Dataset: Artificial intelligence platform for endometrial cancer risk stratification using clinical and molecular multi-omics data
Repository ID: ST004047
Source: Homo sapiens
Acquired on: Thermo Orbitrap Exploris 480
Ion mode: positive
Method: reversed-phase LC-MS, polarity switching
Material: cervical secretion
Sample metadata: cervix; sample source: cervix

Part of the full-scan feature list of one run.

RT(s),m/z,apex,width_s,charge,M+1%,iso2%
670,83.536,4.4e5,33,-,-,-
671,338.001,3.0e5,32,-,-,-
674,88.004,2.5e5,19,-,-,-
676,81.521,7.1e5,17,-,-,-
676,73.532,2.9e5,34,-,-,-
678,71.029,1.5e6,11,-,-,-
678,72.028,2.8e5,23,-,-,-
678,124.024,1.9e6,15,-,-,-
681,71.029,1.5e6,14,-,-,-
682,88.023,1.7e6,29,-,-,-
682,97.991,1.7e6,17,-,-,-
684,113.986,1.4e6,29,-,-,-
688,496.340,4.6e5,3,-,-,-
694,104.992,2.9e6,9,-,-,-
695,70.013,3.7e6,4,-,-,-
700,82.537,9.0e5,11,-,-,-
702,113.986,1.2e6,9,-,-,-
703,104.992,2.9e6,4,-,-,-
706,70.013,3.2e6,3,-,-,-
709,70.013,3.2e6,4,-,-,-
715,88.023,1.1e6,5,-,-,-
